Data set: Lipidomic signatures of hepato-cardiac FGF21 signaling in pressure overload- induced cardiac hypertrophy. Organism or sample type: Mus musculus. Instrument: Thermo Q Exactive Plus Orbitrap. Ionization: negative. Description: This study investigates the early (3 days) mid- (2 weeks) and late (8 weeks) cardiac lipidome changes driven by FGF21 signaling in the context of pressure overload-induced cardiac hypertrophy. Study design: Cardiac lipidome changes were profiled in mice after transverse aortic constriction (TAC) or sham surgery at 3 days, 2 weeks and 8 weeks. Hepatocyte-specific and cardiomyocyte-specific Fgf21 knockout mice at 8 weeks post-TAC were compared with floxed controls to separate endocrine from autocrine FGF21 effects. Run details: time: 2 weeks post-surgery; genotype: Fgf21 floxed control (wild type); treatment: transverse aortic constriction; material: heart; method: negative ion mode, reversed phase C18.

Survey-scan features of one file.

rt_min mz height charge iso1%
6.80 837.5849 7.6e4 - -
6.80 298.9962 7.3e4 - -
6.80 367.0203 6.5e4 - -
6.81 838.5612 1.4e5 - -
6.81 874.5611 1.2e5 - -
6.81 700.4929 1.1e5 - -
6.81 437.0232 1.0e5 - -
6.81 194.9877 8.1e4 - -
6.81 848.5816 7.2e4 - -
6.81 397.0111 6.9e4 - -
6.81 230.9880 6.8e4 - -
6.81 255.0060 6.7e4 - -
6.81 208.9836 6.6e4 - -
6.82 814.5408 8.9e4 1 40
6.82 343.8533 7.7e4 - -
6.82 240.9901 7.4e4 - -
6.82 268.9856 7.3e4 - -
6.82 505.0119 7.3e4 - -
6.83 212.9101 1.3e5 - -
6.83 368.9997 9.3e4 - -
6.83 194.9233 8.0e4 - -
6.83 171.0063 6.8e4 - -
6.85 215.8452 8.9e4 - -
6.85 381.0198 7.9e4 - -
6.85 281.0055 6.4e4 - -
6.85 881.4269 6.3e4 - -
6.86 258.9007 2.5e5 - -
6.86 201.8581 1.8e5 - -
6.86 890.4652 1.2e5 1 64
6.86 545.0253 7.4e4 - -
6.86 182.9863 6.5e4 - -
6.87 856.5113 7.5e4 - -
6.87 870.4388 7.0e4 - -
6.87 221.0037 6.6e4 - -
6.87 561.0203 6.4e4 - -
6.88 832.4231 1.5e5 1 53
6.88 235.0030 1.1e5 - -
6.88 806.5361 9.3e4 - -
6.88 473.2828 8.9e4 - -
6.88 198.8634 8.4e4 - -
